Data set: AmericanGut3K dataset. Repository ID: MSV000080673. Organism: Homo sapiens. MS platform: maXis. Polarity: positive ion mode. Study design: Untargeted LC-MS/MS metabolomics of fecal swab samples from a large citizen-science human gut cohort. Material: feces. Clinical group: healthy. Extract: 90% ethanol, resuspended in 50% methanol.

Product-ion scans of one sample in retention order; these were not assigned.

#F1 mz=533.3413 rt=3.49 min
(87.0405,20%);
(89.0589,59%);
(133.0844,81%);
(166.0914,20%);
(177.1114,22%);
(188.1041,46%);
(193.0489,22%);
(199.1498,14%);
(210.1173,37%);
(219.1251,14%);
(232.1344,20%);
(254.1426,20%);
(276.1575,17%);
(277.0968,23%);
(320.1817,13%);
(524.8220,26%);
(527.3037,100%);
(527.7946,25%)

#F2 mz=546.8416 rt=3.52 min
(87.0410,7%);
(89.0585,100%);
(90.0591,8%);
(133.0852,83%);
(144.0739,10%);
(155.0995,11%);
(166.0901,33%);
(177.1115,34%);
(188.1006,16%);
(221.1446,28%);
(232.1307,12%);
(254.1393,14%);
(276.1574,21%);
(283.1679,10%);
(298.1717,11%);
(375.1995,7%);
(538.8304,7%);
(545.2894,44%)

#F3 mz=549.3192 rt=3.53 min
(87.0423,8%);
(89.0585,37%);
(117.0899,12%);
(133.0852,100%);
(144.0780,21%);
(166.0885,18%);
(177.1116,42%);
(188.1035,32%);
(189.1085,7%);
(199.1245,11%);
(210.1198,16%);
(221.1316,9%);
(232.1302,29%);
(254.1393,17%);
(265.1639,16%);
(309.1949,7%);
(538.8350,12%);
(549.3129,10%)

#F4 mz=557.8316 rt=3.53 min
(89.0591,100%);
(133.0846,87%);
(166.0891,31%);
(188.1024,25%);
(210.1164,26%);
(221.1399,54%);
(254.1452,33%);
(276.1596,15%);
(283.1766,14%);
(298.1744,16%);
(452.2581,14%);
(483.7831,19%);
(496.2910,13%);
(534.4341,14%);
(549.3143,66%);
(549.8287,38%);
(555.3547,20%);
(556.2090,14%)

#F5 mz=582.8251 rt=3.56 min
(89.0610,10%);
(133.0844,9%);
(144.0793,10%);
(166.0872,6%);
(177.1095,14%);
(188.1015,12%);
(193.0473,9%);
(232.1266,13%);
(254.1422,7%);
(571.3317,10%);
(571.8405,14%);
(572.3257,6%);
(579.3116,6%);
(579.8465,27%);
(580.2962,5%);
(580.3464,9%);
(580.8464,12%);
(582.8259,100%)

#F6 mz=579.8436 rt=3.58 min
(89.0586,35%);
(133.0850,100%);
(144.0768,31%);
(149.0547,15%);
(166.0887,26%);
(177.1113,64%);
(188.1044,14%);
(193.0473,21%);
(210.1233,22%);
(222.1454,18%);
(243.1544,16%);
(287.1444,14%);
(397.1400,15%);
(568.8519,44%);
(571.3312,71%);
(571.8401,60%);
(572.3237,14%);
(577.8519,19%)

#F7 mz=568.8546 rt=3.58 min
(87.0462,11%);
(89.0583,58%);
(133.0843,100%);
(155.1013,24%);
(166.0918,19%);
(177.1123,29%);
(188.0999,18%);
(188.9232,11%);
(197.1040,10%);
(199.1242,19%);
(232.1285,10%);
(241.1345,19%);
(243.1504,28%);
(265.1598,24%);
(276.1646,11%);
(349.1820,11%);
(567.2993,35%);
(568.8495,25%)

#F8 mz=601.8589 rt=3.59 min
(89.0589,48%);
(133.0849,71%);
(166.0909,13%);
(177.1127,31%);
(210.1191,15%);
(221.1417,11%);
(232.1300,16%);
(232.1754,9%);
(276.1574,20%);
(284.1510,15%);
(535.8605,11%);
(569.3066,10%);
(590.8690,15%);
(591.3701,20%);
(591.8643,11%);
(593.3439,62%);
(593.8449,23%);
(601.8599,100%)

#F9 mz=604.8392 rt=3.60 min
(89.0581,17%);
(90.0615,5%);
(133.0848,18%);
(166.0911,8%);
(177.1136,21%);
(188.1048,11%);
(221.1371,9%);
(232.1303,5%);
(237.0726,5%);
(472.3239,4%);
(497.0732,4%);
(593.3422,12%);
(593.8500,7%);
(601.3193,15%);
(601.8553,31%);
(602.3615,18%);
(602.8594,6%);
(604.8339,100%)

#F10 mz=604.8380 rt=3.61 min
(89.0609,26%);
(131.0672,10%);
(133.0850,45%);
(155.0993,11%);
(166.0899,6%);
(177.1123,22%);
(199.1261,16%);
(221.1398,20%);
(265.1696,8%);
(287.1770,8%);
(320.1715,10%);
(593.3380,20%);
(593.8450,11%);
(601.8644,35%);
(602.3628,22%);
(602.8560,7%);
(603.3305,8%);
(604.8404,100%)

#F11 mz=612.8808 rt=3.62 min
(89.0606,92%);
(133.0850,100%);
(134.0861,21%);
(144.0831,14%);
(166.0904,34%);
(175.0936,12%);
(177.1139,54%);
(178.1152,14%);
(188.1015,22%);
(219.1287,12%);
(221.1375,45%);
(232.1294,36%);
(254.1414,24%);
(265.1573,21%);
(276.1492,20%);
(397.2422,12%);
(611.3250,30%);
(612.8802,18%)

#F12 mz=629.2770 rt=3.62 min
(89.0609,5%);
(133.0870,2%);
(169.0214,2%);
(173.1340,3%);
(174.9837,2%);
(200.1098,3%);
(205.1136,2%);
(214.2253,3%);
(405.1566,2%);
(405.8055,2%);
(441.2394,2%);
(551.3107,3%);
(609.0074,2%);
(625.3658,3%);
(626.3510,100%);
(626.8491,75%);
(627.3533,25%);
(629.2767,26%)

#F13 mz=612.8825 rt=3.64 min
(87.0418,18%);
(89.0603,54%);
(133.0877,100%);
(140.0775,16%);
(144.0792,26%);
(166.0880,19%);
(177.1090,25%);
(188.1038,23%);
(221.1405,35%);
(232.1230,17%);
(243.1465,16%);
(254.1393,15%);
(257.0250,13%);
(309.1782,13%);
(526.7736,13%);
(604.3710,12%);
(605.6497,16%);
(611.3173,28%)

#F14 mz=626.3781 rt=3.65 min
(89.0579,13%);
(90.0623,5%);
(133.0856,25%);
(177.1120,31%);
(199.1254,8%);
(221.1388,20%);
(243.1532,6%);
(243.9411,5%);
(265.1612,5%);
(540.0039,4%);
(541.0087,4%);
(615.3599,11%);
(615.8600,6%);
(622.0150,5%);
(623.0327,100%);
(623.8755,10%);
(624.0352,33%);
(624.3770,13%)

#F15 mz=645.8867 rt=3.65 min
(89.0579,33%);
(122.0691,10%);
(133.0727,16%);
(133.0877,42%);
(144.0775,11%);
(177.1143,60%);
(263.1486,10%);
(265.1664,14%);
(298.1640,12%);
(347.1379,12%);
(440.0067,10%);
(626.3759,13%);
(637.3710,10%);
(637.8694,27%);
(643.4006,21%);
(643.9003,19%);
(643.9994,25%);
(645.8873,100%)

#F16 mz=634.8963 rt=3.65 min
(80.0528,9%);
(89.0591,100%);
(117.0939,19%);
(122.0641,9%);
(133.0846,46%);
(159.1009,9%);
(177.1119,46%);
(188.1076,18%);
(205.9682,9%);
(210.1180,9%);
(221.1431,13%);
(232.1306,14%);
(244.1261,9%);
(252.1735,8%);
(254.1452,9%);
(298.1671,9%);
(591.3689,10%);
(633.3391,25%)

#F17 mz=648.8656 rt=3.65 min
(89.0594,29%);
(133.0844,41%);
(177.1123,8%);
(188.0888,11%);
(193.0480,23%);
(232.1278,8%);
(237.0731,14%);
(243.1198,8%);
(273.2259,12%);
(298.1728,8%);
(637.3734,14%);
(637.8706,15%);
(638.3815,13%);
(645.3601,13%);
(645.8878,82%);
(646.3818,36%);
(646.8861,21%);
(648.8643,100%)

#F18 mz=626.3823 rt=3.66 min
(87.0437,4%);
(89.0578,16%);
(133.0852,17%);
(177.1116,14%);
(199.1264,7%);
(221.1390,13%);
(227.9255,3%);
(243.1490,3%);
(265.1633,4%);
(274.9333,3%);
(287.9434,3%);
(456.9920,4%);
(477.9930,5%);
(541.0062,6%);
(615.3508,4%);
(622.0320,7%);
(623.0320,100%);
(624.0323,37%)

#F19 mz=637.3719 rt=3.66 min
(87.0424,12%);
(89.0588,39%);
(91.0606,11%);
(97.0268,10%);
(133.0852,100%);
(144.0763,16%);
(155.0952,12%);
(177.1138,20%);
(210.1121,21%);
(230.1549,13%);
(232.1270,13%);
(247.0681,11%);
(254.1463,19%);
(276.1537,29%);
(309.2045,12%);
(633.8387,15%);
(635.3756,11%);
(637.3737,15%)

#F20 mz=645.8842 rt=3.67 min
(89.0598,37%);
(133.0842,36%);
(166.0889,12%);
(177.1120,58%);
(221.1369,14%);
(254.1438,21%);
(298.1574,12%);
(303.3406,13%);
(341.2307,13%);
(353.2069,13%);
(507.2862,18%);
(635.4019,16%);
(637.3702,80%);
(643.2593,13%);
(643.4031,16%);
(643.9231,21%);
(644.0034,23%);
(645.8836,100%)

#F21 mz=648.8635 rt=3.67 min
(89.0591,26%);
(124.0814,10%);
(133.0853,28%);
(155.1058,14%);
(161.0636,8%);
(175.0904,9%);
(177.1150,20%);
(193.0550,9%);
(194.0537,10%);
(221.1343,9%);
(232.1302,13%);
(237.0767,16%);
(637.8699,16%);
(638.3848,11%);
(645.8845,38%);
(646.3878,17%);
(646.8907,24%);
(648.8651,100%)

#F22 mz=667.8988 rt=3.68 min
(89.0578,23%);
(116.0341,13%);
(133.0837,80%);
(136.9193,12%);
(177.1117,34%);
(188.1071,14%);
(193.0508,13%);
(221.1389,28%);
(430.7195,13%);
(622.0272,18%);
(638.9371,12%);
(639.3542,12%);
(651.3231,17%);
(656.9092,27%);
(659.3771,22%);
(665.4194,33%);
(665.9097,16%);
(667.8995,100%)

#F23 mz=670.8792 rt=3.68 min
(89.0589,34%);
(133.0857,19%);
(144.0747,15%);
(177.1167,14%);
(193.0477,8%);
(237.0741,16%);
(254.1349,10%);
(267.1341,9%);
(276.1525,13%);
(482.4346,10%);
(622.0267,8%);
(659.3796,39%);
(659.8887,23%);
(667.8961,54%);
(668.3445,21%);
(668.4045,49%);
(668.8972,16%);
(670.8779,100%)

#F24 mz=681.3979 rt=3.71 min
(89.0583,60%);
(133.0857,100%);
(144.0781,26%);
(177.1120,47%);
(188.1021,10%);
(221.1359,17%);
(240.1594,12%);
(261.1274,11%);
(265.1670,11%);
(273.9356,12%);
(328.6772,13%);
(338.6801,11%);
(361.7247,12%);
(395.2220,12%);
(529.7188,11%);
(563.7850,11%);
(615.3630,15%);
(679.4276,18%)

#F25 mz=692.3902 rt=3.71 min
(133.0653,7%);
(133.0868,6%);
(144.0817,9%);
(149.0164,5%);
(193.0496,16%);
(232.1315,5%);
(237.0817,9%);
(284.1375,5%);
(298.1735,6%);
(339.2366,5%);
(671.2801,6%);
(681.4029,10%);
(681.8947,19%);
(682.8644,5%);
(689.3732,12%);
(689.9151,44%);
(690.4152,20%);
(692.3917,100%)

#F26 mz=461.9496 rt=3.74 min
(87.0402,14%);
(89.0588,100%);
(102.0662,32%);
(133.0846,85%);
(134.0930,6%);
(142.0935,7%);
(144.0753,8%);
(146.0937,33%);
(155.0977,42%);
(166.0908,7%);
(175.0963,8%);
(177.1135,62%);
(186.1190,6%);
(199.1066,8%);
(199.1261,16%);
(221.1393,34%);
(265.1657,6%);
(459.2811,7%)

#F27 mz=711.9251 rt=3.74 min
(89.0578,78%);
(113.0600,18%);
(115.0753,17%);
(133.0850,71%);
(166.0885,22%);
(199.0965,17%);
(210.1089,23%);
(309.1836,23%);
(533.1530,18%);
(542.8420,18%);
(595.2182,19%);
(660.0979,22%);
(692.9437,20%);
(700.9344,32%);
(701.4222,35%);
(709.3753,34%);
(709.4470,38%);
(711.9278,100%)

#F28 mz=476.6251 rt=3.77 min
(80.0563,5%);
(87.0413,6%);
(89.0589,74%);
(102.0681,6%);
(117.0900,7%);
(124.0809,27%);
(131.0662,7%);
(133.0854,100%);
(134.0883,12%);
(146.0932,18%);
(155.0989,13%);
(168.1055,11%);
(177.1113,53%);
(188.1020,6%);
(199.0909,5%);
(199.1250,7%);
(221.1421,5%);
(296.2335,5%)

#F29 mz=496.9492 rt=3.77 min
(80.0540,40%);
(89.0572,17%);
(102.0671,12%);
(117.0899,25%);
(124.0811,23%);
(133.0849,100%);
(134.0852,22%);
(144.0760,26%);
(166.0893,19%);
(175.0876,12%);
(177.1121,34%);
(206.7777,13%);
(232.1279,12%);
(235.1156,12%);
(235.7943,24%);
(323.8430,12%);
(419.0324,13%);
(481.2658,15%)

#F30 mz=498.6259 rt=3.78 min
(87.0429,33%);
(89.0582,100%);
(124.0806,24%);
(133.0856,72%);
(134.0865,14%);
(144.0778,33%);
(166.0912,61%);
(177.1107,58%);
(188.1026,28%);
(199.1273,26%);
(210.1221,24%);
(221.1328,29%);
(232.1274,43%);
(243.1521,20%);
(254.1432,13%);
(285.8490,13%);
(287.1472,13%);
(496.9622,14%)

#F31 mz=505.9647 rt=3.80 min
(80.0514,22%);
(87.0453,21%);
(89.0590,75%);
(102.0666,18%);
(111.0714,15%);
(124.0798,26%);
(133.0855,100%);
(135.0979,9%);
(146.0946,12%);
(164.1084,11%);
(166.0935,10%);
(175.0993,16%);
(177.1119,49%);
(199.1207,12%);
(221.1403,17%);
(232.1335,15%);
(310.2065,11%);
(359.0095,10%)

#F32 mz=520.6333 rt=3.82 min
(87.0437,12%);
(89.0582,100%);
(102.0668,18%);
(133.0848,77%);
(146.0975,22%);
(155.1007,8%);
(166.0931,20%);
(177.1124,61%);
(188.1075,13%);
(199.1292,16%);
(207.0518,9%);
(210.1164,19%);
(221.1373,15%);
(243.1493,17%);
(327.2063,9%);
(425.4905,9%);
(425.8539,8%);
(505.5215,9%)

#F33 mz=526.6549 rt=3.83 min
(87.0444,14%);
(89.0580,83%);
(133.0849,100%);
(155.1012,45%);
(166.0884,34%);
(168.1120,12%);
(177.1130,73%);
(178.1132,14%);
(188.1025,12%);
(199.1307,22%);
(210.1144,21%);
(221.1408,29%);
(232.1311,20%);
(254.1471,22%);
(265.1648,28%);
(279.8228,12%);
(338.8613,17%);
(518.9664,19%)

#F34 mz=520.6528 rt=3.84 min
(80.0534,15%);
(87.0435,14%);
(89.0578,59%);
(102.0671,26%);
(124.0811,17%);
(133.0856,100%);
(134.0854,22%);
(146.0920,12%);
(155.0993,60%);
(168.1049,15%);
(175.0974,15%);
(177.1125,60%);
(178.1181,11%);
(199.1254,19%);
(221.1403,30%);
(265.1393,10%);
(265.1705,8%);
(283.1739,11%)

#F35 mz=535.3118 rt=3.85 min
(80.0542,10%);
(89.0587,100%);
(117.0899,15%);
(124.0778,21%);
(131.0695,13%);
(133.0852,82%);
(138.0299,12%);
(144.0796,29%);
(155.1005,12%);
(177.1148,65%);
(190.1142,9%);
(210.1151,16%);
(221.1405,23%);
(243.1501,11%);
(276.1543,10%);
(277.0928,10%);
(295.1195,11%);
(533.2465,10%)

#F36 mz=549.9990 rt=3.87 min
(80.0532,13%);
(87.0441,22%);
(89.0575,51%);
(116.0455,11%);
(124.0822,21%);
(133.0848,100%);
(144.0774,13%);
(146.0953,32%);
(164.1033,8%);
(166.0896,23%);
(168.1071,12%);
(175.0966,16%);
(177.1113,65%);
(199.1263,30%);
(221.1422,23%);
(243.1522,13%);
(254.1495,12%);
(547.6215,13%)

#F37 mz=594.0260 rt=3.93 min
(89.0606,56%);
(124.0814,13%);
(133.0868,100%);
(155.0963,30%);
(164.1054,10%);
(166.0901,15%);
(168.1070,16%);
(175.0929,18%);
(177.1103,20%);
(199.1228,23%);
(221.1366,34%);
(235.7967,15%);
(243.1487,27%);
(254.1393,14%);
(265.1718,20%);
(279.8235,9%);
(337.1993,10%);
(358.2386,12%)

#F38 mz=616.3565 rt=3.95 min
(89.0586,63%);
(124.0791,50%);
(133.0845,84%);
(177.1160,51%);
(188.1039,74%);
(221.1342,100%);
(225.9382,63%);
(228.9081,54%);
(243.9375,62%);
(245.9340,98%);
(246.9188,46%);
(267.9421,50%);
(287.9438,73%);
(291.9423,48%);
(331.9457,55%);
(391.9804,46%);
(475.9994,59%);
(614.3572,71%)

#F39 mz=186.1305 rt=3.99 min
(75.0232,21%);
(79.0196,8%);
(97.0317,9%);
(103.0589,7%);
(107.0531,8%);
(127.0931,11%);
(128.0995,7%);
(144.9960,11%);
(145.0806,8%);
(145.1043,35%);
(161.9695,8%);
(162.0096,6%);
(163.1150,100%);
(163.9437,13%);
(164.1162,9%);
(177.0199,6%);
(181.1258,38%);
(186.1281,25%)

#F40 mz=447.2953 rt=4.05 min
(125.0984,3%);
(128.0733,4%);
(161.1345,3%);
(179.1018,3%);
(240.9811,4%);
(241.1135,3%);
(273.2238,5%);
(319.8553,3%);
(384.0022,3%);
(422.8713,3%);
(424.0543,3%);
(424.4572,4%);
(428.3169,22%);
(429.3088,4%);
(430.3477,4%);
(445.2546,4%);
(445.3226,4%);
(447.2939,100%)

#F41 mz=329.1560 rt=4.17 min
(93.0693,10%);
(102.0877,8%);
(113.9626,9%);
(149.0591,9%);
(149.1295,11%);
(163.0533,9%);
(217.2024,13%);
(243.0889,7%);
(265.1335,5%);
(286.8518,9%);
(287.0802,6%);
(287.1438,7%);
(300.8522,6%);
(307.2333,9%);
(329.1563,100%)

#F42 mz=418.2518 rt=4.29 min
(145.0997,16%);
(163.0382,21%);
(163.1084,17%);
(234.0617,16%);
(279.1767,15%);
(287.1542,16%);
(290.8685,13%);
(291.0479,12%);
(297.1707,13%);
(306.8870,12%);
(313.1853,12%);
(349.2483,13%);
(358.9232,17%);
(371.2368,75%);
(380.0827,13%);
(389.4533,14%);
(416.1886,14%);
(418.2475,100%)

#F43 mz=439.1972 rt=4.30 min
(97.0624,10%);
(119.0874,10%);
(129.0690,8%);
(145.1060,13%);
(159.1160,10%);
(207.0681,9%);
(229.0693,11%);
(229.1206,8%);
(299.0722,8%);
(326.9214,9%);
(377.1581,8%);
(379.1776,19%);
(396.8755,9%);
(416.0592,9%);
(418.7133,12%);
(437.1802,13%);
(437.2514,14%);
(439.1965,100%)

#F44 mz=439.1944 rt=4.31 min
(101.0607,11%);
(130.0638,8%);
(135.1223,11%);
(137.1367,11%);
(144.0786,9%);
(159.0036,8%);
(178.1292,9%);
(183.1002,11%);
(188.0778,10%);
(267.2460,9%);
(319.1534,15%);
(377.0397,8%);
(379.1696,23%);
(393.2112,9%);
(402.1420,8%);
(409.0868,11%);
(437.1787,13%);
(439.1938,100%)

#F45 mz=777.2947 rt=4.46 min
(89.0578,6%);
(155.0672,6%);
(193.0482,13%);
(249.0993,7%);
(310.9861,7%);
(329.0883,7%);
(385.0915,12%);
(386.1083,7%);
(414.3088,6%);
(442.0078,8%);
(498.9788,6%);
(548.9846,7%);
(558.1116,7%);
(594.3622,9%);
(674.9712,9%);
(763.9302,8%);
(774.3448,12%);
(777.2960,100%)

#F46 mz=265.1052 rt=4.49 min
(171.1201,10%);
(184.0593,9%);
(187.9812,7%);
(237.8848,10%);
(247.1635,5%);
(265.1081,100%)

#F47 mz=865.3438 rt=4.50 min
(109.1029,10%);
(140.8210,9%);
(167.0858,7%);
(237.1196,8%);
(281.1096,10%);
(285.1260,7%);
(373.1858,8%);
(386.0884,9%);
(474.1414,8%);
(508.8230,10%);
(576.2726,9%);
(696.4705,8%);
(731.3671,8%);
(824.9079,7%);
(825.7867,7%);
(845.9719,8%);
(861.4154,10%);
(865.3450,100%)

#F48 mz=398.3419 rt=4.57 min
(115.9673,9%);
(131.9747,10%);
(194.9407,7%);
(212.1565,14%);
(216.8293,6%);
(230.9178,7%);
(243.7473,11%);
(247.9356,9%);
(257.0439,12%);
(269.0598,7%);
(270.9965,9%);
(277.0074,16%);
(293.8642,8%);
(337.1670,10%);
(347.9925,13%);
(384.2855,7%);
(394.0132,8%);
(398.3445,100%)

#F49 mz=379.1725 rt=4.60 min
(84.0804,11%);
(93.0686,28%);
(118.0664,11%);
(121.0992,22%);
(125.9881,9%);
(179.1184,9%);
(202.1290,10%);
(227.9828,10%);
(237.1487,37%);
(259.1311,13%);
(279.2111,9%);
(280.1267,9%);
(293.2149,8%);
(301.1607,34%);
(319.1534,45%);
(320.1314,9%);
(375.1203,11%);
(379.1712,100%)

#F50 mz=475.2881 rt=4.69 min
(117.0677,6%);
(128.0231,5%);
(142.1576,7%);
(161.1049,5%);
(163.0795,8%);
(193.0391,5%);
(193.1544,5%);
(221.1511,5%);
(237.0990,5%);
(336.0208,5%);
(401.2167,5%);
(401.7025,6%);
(405.3208,7%);
(429.2751,16%);
(453.1539,5%);
(472.3392,7%);
(472.9581,6%);
(475.2912,100%)

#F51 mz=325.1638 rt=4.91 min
(81.0675,9%);
(98.9833,28%);
(123.1168,14%);
(149.0300,6%);
(151.0346,7%);
(156.9845,7%);
(174.9959,17%);
(183.1381,7%);
(205.1053,12%);
(244.1550,8%);
(250.9994,15%);
(265.1367,13%);
(279.8596,10%);
(282.1811,6%);
(288.1034,8%);
(323.1360,9%);
(323.1817,31%);
(325.1647,100%)

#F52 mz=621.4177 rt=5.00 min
(243.9411,10%);
(245.9381,20%);
(246.9229,8%);
(247.9351,10%);
(287.9500,11%);
(289.9447,11%);
(290.9270,9%);
(329.9600,8%);
(331.9529,14%);
(351.9612,8%);
(393.9696,18%);
(413.9785,16%);
(455.9874,11%);
(475.9937,17%);
(477.9883,20%);
(540.0070,50%);
(558.0166,13%);
(621.4191,100%)

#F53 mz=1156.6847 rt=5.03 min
(184.1678,13%);
(212.1643,25%);
(214.0812,13%);
(232.0901,10%);
(327.1689,9%);
(357.1804,8%);
(425.2448,11%);
(444.2523,8%);
(470.2589,13%);
(488.2720,11%);
(538.3289,19%);
(556.3301,27%);
(601.3536,9%);
(669.4192,11%);
(858.4991,13%);
(945.5306,34%);
(946.5343,9%);
(1156.6846,100%)

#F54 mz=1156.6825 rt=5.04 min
(184.1709,10%);
(212.1641,22%);
(338.2126,11%);
(425.2349,12%);
(443.2501,10%);
(538.3251,34%);
(539.3224,12%);
(541.3007,13%);
(556.3369,23%);
(601.3569,14%);
(669.4203,16%);
(670.4351,11%);
(714.4431,9%);
(859.4842,9%);
(945.5272,29%);
(946.5182,10%);
(1139.6790,10%);
(1156.6768,100%)

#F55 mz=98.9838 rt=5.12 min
(84.0538,10%);
(98.9832,100%)

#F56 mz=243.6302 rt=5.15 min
(109.1027,89%);
(123.1169,75%);
(132.9613,89%);
(195.0833,96%);
(231.1018,96%);
(242.1241,100%)

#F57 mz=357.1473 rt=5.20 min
(130.0461,5%);
(131.0169,7%);
(199.0263,7%);
(202.0918,9%);
(256.2604,10%);
(263.9677,6%);
(283.1690,10%);
(314.1798,6%);
(355.1251,6%);
(355.1682,12%);
(355.2088,5%);
(355.2350,8%);
(355.2765,8%);
(357.1496,100%)

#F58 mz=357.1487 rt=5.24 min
(123.1232,8%);
(204.1438,6%);
(223.2041,7%);
(267.2648,7%);
(298.3043,4%);
(311.2451,6%);
(323.0672,7%);
(328.2969,12%);
(332.2041,13%);
(333.1961,5%);
(335.0175,5%);
(355.2532,8%);
(357.1504,100%)

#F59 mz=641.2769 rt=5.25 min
(87.0442,11%);
(117.0662,13%);
(117.0995,11%);
(129.0722,19%);
(145.0997,14%);
(175.1126,11%);
(199.1473,37%);
(201.1123,11%);
(219.1693,10%);
(259.1652,12%);
(401.1966,12%);
(461.2074,17%);
(513.0811,10%);
(521.2723,10%);
(579.2874,10%);
(639.0803,12%);
(639.2971,38%);
(641.2834,100%)

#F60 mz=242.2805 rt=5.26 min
(83.0900,10%);
(85.0997,22%);
(113.1301,12%);
(123.1145,8%);
(150.9681,9%);
(184.2064,5%);
(195.1155,10%);
(202.2178,16%);
(212.9904,6%);
(242.2820,100%)
